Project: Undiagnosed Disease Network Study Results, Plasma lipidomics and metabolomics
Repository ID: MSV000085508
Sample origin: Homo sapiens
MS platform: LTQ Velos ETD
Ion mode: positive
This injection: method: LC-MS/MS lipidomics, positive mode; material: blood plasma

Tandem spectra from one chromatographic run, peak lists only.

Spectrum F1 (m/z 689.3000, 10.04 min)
200.990: 16 | 333.084: 20 | 387.150: 14 | 388.153: 19 | 389.147: 59 | 576.177: 25 | 577.173: 75 | 632.240: 35 | 633.236: 100 | 689.299: 24

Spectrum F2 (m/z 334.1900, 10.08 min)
97.089: 42 | 99.115: 23 | 101.137: 21 | 109.140: 20 | 113.074: 18 | 169.032: 22 | 171.112: 20 | 215.117: 22 | 316.308: 59 | 317.152: 100

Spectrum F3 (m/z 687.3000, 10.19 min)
123.042: 2 | 133.087: 2 | 184.074: 1 | 198.993: 6 | 331.087: 7 | 387.150: 36 | 519.111: 6 | 575.174: 46 | 631.237: 100 | 687.298: 41

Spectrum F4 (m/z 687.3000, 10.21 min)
387.200: 4 | 557.362: 3 | 575.211: 7 | 629.456: 2 | 631.333: 100 | 632.219: 1 | 668.645: 2 | 669.631: 12 | 670.648: 8 | 679.058: 1

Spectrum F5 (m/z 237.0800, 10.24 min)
104.074: 6 | 109.082: 6 | 123.132: 6 | 177.108: 18 | 179.084: 16 | 191.153: 11 | 195.142: 7 | 201.183: 9 | 209.161: 6 | 219.162: 100

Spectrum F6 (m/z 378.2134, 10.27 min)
97.068: 44 | 111.141: 27 | 112.991: 38 | 115.135: 32 | 123.132: 29 | 157.078: 32 | 248.211: 25 | 318.099: 22 | 360.327: 88 | 361.276: 100

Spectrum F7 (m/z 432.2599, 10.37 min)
311.329: 11 | 312.305: 9 | 313.320: 21 | 373.280: 9 | 387.325: 7 | 397.397: 9 | 401.338: 8 | 414.510: 8 | 415.411: 100 | 416.304: 40

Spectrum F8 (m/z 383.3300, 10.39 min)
123.035: 14 | 137.031: 9 | 157.118: 8 | 247.198: 9 | 253.125: 18 | 295.155: 20 | 323.183: 24 | 337.214: 11 | 347.211: 9 | 365.234: 100

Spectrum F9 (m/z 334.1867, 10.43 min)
97.115: 33 | 99.077: 19 | 101.135: 26 | 109.103: 19 | 113.034: 23 | 169.187: 33 | 171.187: 19 | 299.215: 20 | 316.198: 55 | 317.132: 100

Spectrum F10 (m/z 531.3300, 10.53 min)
401.293: 15 | 443.318: 12 | 471.258: 19 | 473.314: 10 | 487.269: 13 | 495.378: 19 | 496.335: 13 | 512.586: 12 | 513.430: 100 | 514.307: 27

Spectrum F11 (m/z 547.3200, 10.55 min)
417.343: 14 | 459.343: 8 | 487.227: 22 | 489.439: 8 | 503.381: 7 | 511.503: 10 | 512.403: 9 | 528.591: 44 | 529.516: 100 | 530.411: 33

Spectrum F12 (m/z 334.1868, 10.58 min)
97.116: 15 | 101.117: 15 | 113.064: 12 | 169.037: 23 | 171.074: 20 | 215.237: 17 | 298.247: 12 | 299.289: 14 | 316.293: 47 | 317.216: 100

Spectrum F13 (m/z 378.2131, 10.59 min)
97.101: 28 | 99.054: 58 | 113.072: 35 | 115.074: 30 | 141.136: 31 | 157.062: 54 | 248.116: 36 | 359.215: 28 | 360.278: 91 | 361.211: 100

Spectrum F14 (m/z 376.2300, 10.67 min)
99.048: 32 | 123.089: 10 | 157.129: 47 | 169.120: 9 | 299.191: 9 | 316.234: 11 | 341.187: 38 | 357.385: 8 | 358.307: 27 | 359.198: 100

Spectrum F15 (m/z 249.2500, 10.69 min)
118.111: 31 | 132.140: 100 | 137.158: 3 | 161.172: 5 | 176.121: 5 | 189.184: 6 | 203.182: 5 | 207.263: 5 | 221.220: 3 | 231.170: 34

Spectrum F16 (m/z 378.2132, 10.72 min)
97.104: 38 | 99.055: 52 | 113.128: 27 | 115.038: 41 | 123.093: 34 | 157.025: 64 | 248.249: 31 | 343.191: 35 | 360.339: 93 | 361.204: 100

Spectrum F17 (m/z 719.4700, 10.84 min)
133.086: 2 | 135.081: 3 | 184.074: 100 | 185.078: 6 | 191.144: 20 | 192.147: 14 | 193.150: 3

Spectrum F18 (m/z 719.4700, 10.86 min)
184.061: 12 | 191.144: 3 | 192.133: 3 | 533.262: 3 | 534.306: 4 | 589.413: 6 | 645.501: 7 | 646.463: 24 | 701.668: 26 | 702.524: 100

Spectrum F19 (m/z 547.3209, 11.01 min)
417.350: 13 | 433.491: 5 | 459.242: 7 | 487.420: 11 | 489.442: 8 | 503.442: 5 | 512.413: 9 | 528.565: 41 | 529.492: 100 | 530.369: 36

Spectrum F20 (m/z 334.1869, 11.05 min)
101.106: 27 | 109.144: 19 | 113.134: 19 | 115.118: 24 | 156.904: 18 | 169.049: 26 | 171.170: 24 | 299.200: 29 | 316.216: 65 | 317.259: 100

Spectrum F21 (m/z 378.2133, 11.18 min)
97.082: 39 | 99.064: 44 | 111.105: 27 | 113.104: 27 | 115.016: 49 | 157.133: 36 | 248.208: 37 | 318.210: 34 | 360.302: 83 | 361.173: 100

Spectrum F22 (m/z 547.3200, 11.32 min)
295.141: 8 | 417.200: 14 | 459.268: 12 | 487.397: 18 | 489.303: 14 | 511.406: 10 | 512.372: 8 | 528.568: 45 | 529.470: 100 | 530.318: 22

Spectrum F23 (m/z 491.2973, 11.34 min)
377.240: 10 | 403.215: 20 | 429.325: 10 | 431.261: 34 | 433.288: 16 | 445.385: 10 | 447.359: 19 | 472.497: 19 | 473.354: 100 | 474.257: 30

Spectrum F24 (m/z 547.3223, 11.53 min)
417.420: 14 | 459.399: 9 | 487.298: 19 | 489.450: 13 | 501.475: 11 | 503.418: 7 | 511.523: 10 | 528.680: 37 | 529.533: 100 | 530.418: 26

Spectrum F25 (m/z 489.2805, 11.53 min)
104.993: 9 | 123.042: 8 | 204.982: 44 | 222.992: 36 | 291.127: 10 | 317.107: 79 | 330.248: 12 | 335.118: 100 | 353.129: 8 | 471.421: 7

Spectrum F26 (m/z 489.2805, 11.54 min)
317.093: 57 | 335.181: 13 | 377.089: 92 | 429.408: 15 | 431.146: 12 | 453.318: 12 | 470.497: 15 | 471.410: 100 | 472.312: 35 | 480.877: 25

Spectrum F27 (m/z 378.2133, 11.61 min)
97.113: 39 | 99.113: 59 | 101.122: 34 | 113.129: 31 | 115.137: 34 | 123.121: 31 | 157.087: 56 | 359.424: 41 | 360.294: 100 | 361.191: 86

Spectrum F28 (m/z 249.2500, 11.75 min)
118.102: 28 | 132.109: 100 | 161.157: 3 | 189.100: 5 | 191.152: 4 | 203.219: 6 | 207.105: 5 | 213.152: 3 | 221.141: 3 | 231.178: 30

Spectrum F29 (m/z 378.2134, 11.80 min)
97.064: 32 | 99.022: 46 | 101.106: 22 | 113.091: 23 | 115.141: 22 | 157.095: 35 | 318.316: 19 | 359.422: 40 | 360.298: 100 | 361.173: 71

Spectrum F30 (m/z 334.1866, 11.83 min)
97.096: 31 | 99.059: 21 | 101.016: 34 | 115.134: 23 | 157.166: 29 | 169.168: 32 | 171.147: 22 | 215.162: 22 | 316.215: 55 | 317.172: 100

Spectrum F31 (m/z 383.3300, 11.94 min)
123.106: 9 | 137.045: 10 | 157.105: 9 | 251.122: 9 | 253.082: 21 | 295.115: 21 | 323.200: 26 | 337.202: 11 | 347.133: 11 | 365.253: 100

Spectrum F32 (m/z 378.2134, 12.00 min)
99.008: 57 | 101.100: 32 | 111.141: 32 | 115.067: 55 | 141.075: 38 | 157.052: 53 | 318.124: 47 | 343.218: 41 | 360.274: 95 | 361.250: 100

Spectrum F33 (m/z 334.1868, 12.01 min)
97.097: 34 | 99.020: 32 | 113.047: 20 | 115.082: 21 | 141.144: 19 | 157.068: 27 | 171.202: 29 | 215.150: 21 | 316.235: 62 | 317.263: 100

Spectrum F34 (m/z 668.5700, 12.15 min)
177.110: 12 | 221.100: 8 | 265.102: 6 | 273.202: 12 | 283.261: 9 | 327.169: 6 | 371.186: 62 | 511.339: 100 | 623.326: 23 | 651.488: 30

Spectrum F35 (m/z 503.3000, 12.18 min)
264.312: 13 | 377.339: 11 | 391.356: 16 | 415.237: 13 | 443.174: 15 | 453.475: 11 | 467.390: 12 | 471.464: 42 | 485.473: 100 | 486.343: 51

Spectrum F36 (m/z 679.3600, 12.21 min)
289.169: 17 | 505.415: 18 | 533.465: 17 | 549.408: 53 | 591.582: 23 | 619.461: 32 | 621.497: 40 | 660.968: 26 | 661.641: 100 | 662.615: 74

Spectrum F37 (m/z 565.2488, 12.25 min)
215.194: 4 | 241.210: 4 | 271.210: 11 | 279.123: 6 | 335.180: 19 | 453.144: 7 | 505.303: 3 | 509.223: 100 | 547.360: 9 | 548.393: 3

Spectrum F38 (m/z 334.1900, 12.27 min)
99.067: 17 | 113.117: 23 | 115.142: 19 | 157.088: 26 | 167.117: 20 | 169.138: 19 | 171.170: 26 | 299.240: 21 | 316.243: 60 | 317.237: 100

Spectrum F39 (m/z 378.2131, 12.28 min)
97.052: 22 | 99.078: 45 | 113.053: 23 | 115.101: 32 | 157.038: 50 | 248.208: 31 | 318.242: 24 | 343.207: 29 | 360.348: 100 | 361.261: 72

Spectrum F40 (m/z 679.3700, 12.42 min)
435.113: 26 | 489.277: 17 | 535.346: 18 | 549.302: 39 | 591.350: 18 | 619.406: 31 | 621.414: 27 | 660.852: 31 | 661.496: 100 | 662.464: 72

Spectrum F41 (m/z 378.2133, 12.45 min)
97.117: 31 | 98.990: 56 | 113.098: 31 | 115.046: 45 | 157.072: 55 | 248.137: 33 | 343.246: 32 | 359.334: 33 | 360.313: 100 | 361.175: 73

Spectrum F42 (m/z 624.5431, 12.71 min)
133.051: 6 | 177.045: 8 | 221.164: 6 | 239.137: 4 | 273.180: 11 | 283.235: 4 | 327.184: 55 | 467.348: 100 | 606.513: 5 | 607.482: 23

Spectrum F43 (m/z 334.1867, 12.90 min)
101.140: 28 | 113.070: 25 | 115.064: 25 | 149.046: 22 | 169.103: 29 | 171.064: 41 | 215.179: 24 | 299.197: 27 | 316.228: 77 | 317.156: 100

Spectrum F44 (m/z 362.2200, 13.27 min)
97.070: 17 | 99.054: 17 | 101.129: 14 | 113.133: 13 | 115.104: 8 | 132.157: 8 | 157.133: 11 | 327.283: 14 | 344.284: 28 | 345.139: 100

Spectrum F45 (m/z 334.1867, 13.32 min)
97.047: 31 | 99.100: 16 | 101.130: 20 | 113.081: 14 | 115.139: 14 | 169.170: 19 | 171.086: 21 | 299.157: 16 | 316.256: 66 | 317.236: 100

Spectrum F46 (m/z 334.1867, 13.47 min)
97.137: 22 | 101.129: 20 | 113.054: 25 | 115.094: 19 | 149.114: 18 | 157.038: 17 | 169.158: 26 | 299.258: 18 | 316.222: 51 | 317.135: 100

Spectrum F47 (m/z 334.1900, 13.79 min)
97.038: 24 | 101.064: 29 | 115.134: 21 | 157.021: 21 | 169.143: 27 | 171.108: 19 | 215.103: 24 | 299.176: 16 | 316.220: 46 | 317.146: 100

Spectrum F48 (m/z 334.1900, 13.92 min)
101.080: 21 | 113.118: 17 | 149.034: 17 | 157.080: 19 | 169.149: 20 | 171.072: 20 | 215.201: 23 | 299.145: 25 | 316.284: 45 | 317.142: 100

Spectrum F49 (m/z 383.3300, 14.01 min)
123.067: 12 | 239.166: 11 | 247.199: 11 | 253.119: 26 | 295.144: 21 | 309.166: 12 | 323.130: 28 | 337.327: 10 | 347.263: 15 | 365.254: 100

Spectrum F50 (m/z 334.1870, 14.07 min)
97.033: 26 | 101.099: 24 | 113.127: 24 | 157.107: 29 | 169.132: 29 | 171.162: 21 | 215.243: 25 | 299.188: 23 | 316.264: 52 | 317.171: 100

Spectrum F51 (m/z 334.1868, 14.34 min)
97.085: 26 | 109.067: 19 | 113.057: 22 | 157.099: 26 | 169.153: 23 | 171.131: 34 | 215.248: 20 | 299.146: 26 | 316.286: 58 | 317.150: 100

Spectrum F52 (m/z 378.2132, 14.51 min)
97.074: 28 | 99.101: 47 | 113.046: 33 | 115.060: 31 | 157.025: 51 | 248.091: 29 | 343.226: 36 | 359.265: 22 | 360.227: 100 | 361.242: 79

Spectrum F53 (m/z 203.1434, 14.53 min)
119.140: 14 | 133.162: 11 | 142.170: 32 | 143.059: 100 | 144.982: 17 | 147.055: 16 | 161.064: 65 | 161.980: 31 | 175.199: 50 | 185.121: 72

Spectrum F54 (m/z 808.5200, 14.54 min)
241.127: 7 | 242.153: 4 | 370.161: 39 | 371.172: 31 | 372.173: 4 | 588.359: 45 | 589.339: 100 | 590.325: 25

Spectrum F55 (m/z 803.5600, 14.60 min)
123.042: 4 | 181.083: 6 | 184.074: 100 | 185.078: 10 | 219.175: 73 | 220.178: 51 | 221.181: 10 | 413.267: 6 | 624.433: 8 | 683.524: 4

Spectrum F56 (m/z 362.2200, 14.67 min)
97.125: 12 | 99.071: 16 | 101.044: 12 | 113.065: 14 | 141.127: 6 | 157.126: 11 | 302.288: 8 | 327.143: 15 | 343.197: 6 | 345.199: 100

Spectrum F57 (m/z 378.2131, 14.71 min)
99.051: 49 | 113.080: 21 | 115.059: 41 | 141.035: 21 | 157.094: 42 | 248.150: 21 | 318.146: 39 | 343.236: 16 | 360.361: 92 | 361.296: 100

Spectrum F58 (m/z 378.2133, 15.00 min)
97.134: 55 | 98.992: 54 | 111.082: 40 | 113.122: 36 | 115.045: 60 | 123.041: 42 | 157.071: 51 | 359.260: 40 | 360.213: 92 | 361.247: 100

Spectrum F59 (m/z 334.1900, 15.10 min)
101.103: 28 | 113.054: 26 | 149.168: 20 | 169.105: 20 | 171.188: 27 | 215.126: 29 | 274.171: 22 | 299.191: 33 | 316.165: 54 | 317.230: 100

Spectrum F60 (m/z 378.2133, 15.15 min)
113.097: 34 | 115.100: 38 | 123.072: 23 | 141.048: 28 | 157.149: 44 | 248.199: 32 | 318.144: 32 | 343.250: 22 | 360.241: 100 | 361.276: 93

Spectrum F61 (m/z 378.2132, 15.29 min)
97.082: 30 | 99.111: 47 | 113.061: 21 | 115.137: 24 | 141.171: 22 | 157.103: 27 | 343.158: 26 | 359.387: 24 | 360.366: 81 | 361.308: 100

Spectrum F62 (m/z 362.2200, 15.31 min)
97.088: 12 | 99.086: 17 | 113.019: 17 | 115.093: 8 | 132.153: 12 | 157.099: 11 | 327.253: 17 | 343.329: 9 | 344.346: 32 | 345.195: 100

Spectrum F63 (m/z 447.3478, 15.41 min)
85.090: 39 | 99.067: 29 | 141.094: 100 | 142.103: 50 | 289.074: 67 | 290.120: 90 | 307.149: 24 | 308.170: 36 | 430.294: 12 | 431.187: 21

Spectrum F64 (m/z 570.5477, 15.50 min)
135.077: 10 | 225.254: 47 | 254.279: 22 | 271.266: 10 | 272.277: 100 | 311.297: 11 | 328.323: 15 | 496.559: 14 | 552.514: 15 | 553.412: 68

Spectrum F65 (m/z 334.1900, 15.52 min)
97.100: 26 | 101.128: 31 | 113.136: 25 | 115.124: 24 | 123.139: 16 | 157.090: 31 | 171.148: 16 | 215.256: 22 | 316.314: 59 | 317.211: 100

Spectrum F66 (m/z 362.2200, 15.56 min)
97.097: 14 | 98.992: 20 | 101.131: 10 | 113.026: 14 | 132.172: 10 | 157.046: 11 | 302.163: 12 | 327.077: 13 | 344.291: 44 | 345.163: 100

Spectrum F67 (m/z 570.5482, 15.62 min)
123.113: 4 | 135.115: 9 | 137.117: 4 | 207.224: 5 | 225.213: 45 | 254.280: 18 | 272.337: 100 | 328.340: 13 | 496.559: 12 | 553.455: 18

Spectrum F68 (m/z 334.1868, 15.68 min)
97.069: 32 | 99.084: 17 | 101.085: 25 | 113.152: 19 | 169.099: 19 | 171.147: 24 | 215.170: 21 | 299.183: 17 | 316.266: 46 | 317.219: 100

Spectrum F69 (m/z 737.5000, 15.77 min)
97.065: 3 | 123.042: 4 | 184.074: 100 | 195.101: 3 | 209.081: 3 | 227.201: 5 | 279.124: 3 | 321.132: 2 | 326.847: 3 | 737.507: 24

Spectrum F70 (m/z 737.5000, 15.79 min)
184.032: 65 | 493.331: 35 | 607.342: 71 | 649.327: 51 | 677.453: 100 | 679.493: 38 | 693.280: 31 | 718.985: 43 | 719.627: 83 | 720.467: 48

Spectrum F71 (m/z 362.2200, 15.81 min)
99.049: 20 | 101.101: 12 | 113.016: 18 | 115.066: 12 | 123.073: 17 | 132.110: 10 | 157.194: 13 | 302.258: 9 | 327.196: 21 | 345.203: 100

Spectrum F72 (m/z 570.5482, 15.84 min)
123.119: 5 | 135.132: 9 | 137.102: 5 | 149.161: 7 | 225.204: 47 | 272.307: 100 | 328.400: 15 | 496.583: 11 | 514.316: 22 | 553.579: 13

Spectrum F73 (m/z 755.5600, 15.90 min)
184.074: 100 | 185.078: 12 | 225.222: 3 | 272.297: 4 | 346.334: 3 | 359.330: 3 | 514.461: 3 | 570.549: 95 | 638.454: 9 | 697.527: 5

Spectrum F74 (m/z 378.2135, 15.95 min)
97.046: 51 | 99.086: 37 | 101.070: 25 | 111.070: 27 | 113.063: 30 | 157.061: 50 | 248.181: 33 | 343.329: 27 | 360.281: 89 | 361.226: 100

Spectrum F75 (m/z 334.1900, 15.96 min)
97.067: 16 | 99.134: 22 | 101.068: 23 | 113.102: 15 | 157.157: 18 | 169.122: 28 | 171.140: 20 | 215.066: 29 | 316.158: 45 | 317.268: 100

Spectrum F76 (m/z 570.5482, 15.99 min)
135.072: 7 | 137.141: 4 | 149.145: 5 | 225.206: 44 | 254.307: 17 | 271.328: 7 | 272.314: 100 | 328.348: 15 | 496.571: 12 | 553.474: 6

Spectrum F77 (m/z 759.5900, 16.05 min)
123.042: 9 | 184.074: 100 | 221.941: 9 | 281.051: 19 | 282.014: 9 | 299.063: 15 | 330.873: 9 | 359.028: 9 | 360.029: 10 | 700.452: 9

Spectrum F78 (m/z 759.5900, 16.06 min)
280.998: 62 | 282.144: 48 | 430.154: 44 | 504.180: 59 | 629.362: 61 | 635.527: 71 | 699.413: 70 | 701.630: 49 | 741.536: 100 | 742.551: 61

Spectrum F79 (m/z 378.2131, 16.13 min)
99.048: 57 | 113.095: 32 | 115.030: 42 | 123.029: 32 | 157.110: 53 | 318.234: 24 | 342.371: 24 | 359.395: 30 | 360.279: 100 | 361.250: 96

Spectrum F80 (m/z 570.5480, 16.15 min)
121.080: 4 | 135.074: 8 | 149.105: 4 | 225.197: 44 | 254.308: 21 | 272.296: 100 | 328.331: 16 | 496.672: 13 | 514.561: 4 | 553.483: 16

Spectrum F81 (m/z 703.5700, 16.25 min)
184.096: 100 | 184.953: 19 | 185.980: 4 | 684.610: 13 | 685.585: 6

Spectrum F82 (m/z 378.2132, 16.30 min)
97.128: 31 | 99.049: 42 | 113.140: 28 | 115.089: 36 | 157.003: 43 | 343.371: 33 | 359.431: 31 | 360.258: 86 | 361.262: 100 | 369.188: 82

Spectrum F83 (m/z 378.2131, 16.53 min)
97.127: 36 | 98.977: 39 | 111.069: 29 | 113.073: 27 | 115.140: 33 | 123.147: 25 | 157.023: 51 | 359.379: 24 | 360.350: 79 | 361.175: 100

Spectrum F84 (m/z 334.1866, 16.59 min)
97.019: 24 | 99.135: 25 | 101.110: 29 | 115.083: 23 | 149.035: 22 | 157.149: 21 | 171.104: 21 | 215.132: 24 | 316.198: 79 | 317.221: 100

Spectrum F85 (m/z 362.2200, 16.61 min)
97.115: 16 | 99.127: 24 | 101.138: 14 | 113.142: 13 | 132.104: 11 | 157.089: 11 | 302.118: 12 | 327.216: 14 | 345.242: 100 | 353.352: 21

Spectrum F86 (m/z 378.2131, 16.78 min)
97.082: 32 | 99.054: 42 | 101.037: 18 | 113.030: 23 | 115.138: 36 | 141.131: 19 | 157.089: 53 | 248.141: 32 | 360.312: 100 | 361.276: 59

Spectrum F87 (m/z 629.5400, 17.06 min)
203.182: 4 | 204.171: 3 | 269.233: 6 | 270.223: 7 | 341.352: 84 | 342.258: 100 | 343.221: 12 | 344.199: 2 | 395.311: 2 | 396.369: 2

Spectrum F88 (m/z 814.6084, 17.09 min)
122.081: 2 | 146.982: 39 | 184.074: 32 | 211.029: 2 | 513.241: 7 | 600.511: 2 | 609.489: 19 | 631.471: 100 | 755.463: 16 | 814.602: 4

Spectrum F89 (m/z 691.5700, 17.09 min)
125.000: 4 | 184.074: 100 | 185.078: 27 | 186.078: 11

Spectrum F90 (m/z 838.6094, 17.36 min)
184.087: 3 | 502.442: 3 | 524.298: 3 | 653.589: 100 | 778.646: 11 | 779.588: 5 | 780.626: 53 | 802.681: 4 | 803.599: 4 | 820.677: 4

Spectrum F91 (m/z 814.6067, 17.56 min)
184.074: 100 | 342.309: 9 | 443.254: 9 | 502.331: 99 | 503.335: 38 | 504.349: 13 | 524.317: 14 | 580.523: 5 | 629.548: 18 | 636.868: 5

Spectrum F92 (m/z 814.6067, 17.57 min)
502.365: 15 | 503.371: 4 | 544.372: 6 | 627.573: 11 | 628.648: 20 | 629.604: 100 | 672.721: 4 | 673.661: 24 | 674.640: 9 | 756.599: 38

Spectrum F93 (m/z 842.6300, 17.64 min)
600.398: 4 | 659.632: 3 | 771.506: 4 | 782.620: 5 | 783.557: 17 | 784.740: 40 | 804.629: 100 | 805.638: 30 | 824.653: 4 | 825.637: 9

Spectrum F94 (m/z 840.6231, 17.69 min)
184.195: 4 | 502.297: 7 | 655.651: 22 | 657.440: 7 | 780.345: 5 | 781.636: 63 | 782.698: 100 | 804.586: 8 | 822.836: 7 | 823.784: 4

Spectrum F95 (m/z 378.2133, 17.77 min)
99.081: 53 | 113.004: 31 | 115.036: 38 | 123.105: 24 | 141.116: 32 | 157.133: 36 | 248.225: 25 | 318.321: 32 | 360.304: 100 | 361.285: 96

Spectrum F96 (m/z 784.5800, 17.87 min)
184.036: 100 | 185.036: 17 | 186.046: 2 | 521.455: 1 | 723.582: 1 | 724.553: 16 | 725.545: 9

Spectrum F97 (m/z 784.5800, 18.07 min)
184.070: 100 | 185.043: 16 | 186.069: 2 | 504.390: 1 | 724.594: 2 | 725.610: 2 | 767.691: 1

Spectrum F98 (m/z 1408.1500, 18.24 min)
685.702: 2 | 686.705: 3 | 703.790: 93 | 704.675: 100 | 705.629: 20 | 717.736: 4 | 718.731: 4 | 886.842: 56 | 887.784: 76 | 888.725: 18

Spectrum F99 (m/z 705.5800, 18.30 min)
125.000: 3 | 184.074: 100 | 185.077: 24 | 186.078: 10

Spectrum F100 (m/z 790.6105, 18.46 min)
184.031: 15 | 262.312: 2 | 524.383: 1 | 610.689: 9 | 628.662: 3 | 649.555: 13 | 730.562: 2 | 731.976: 5 | 732.607: 100 | 773.657: 3
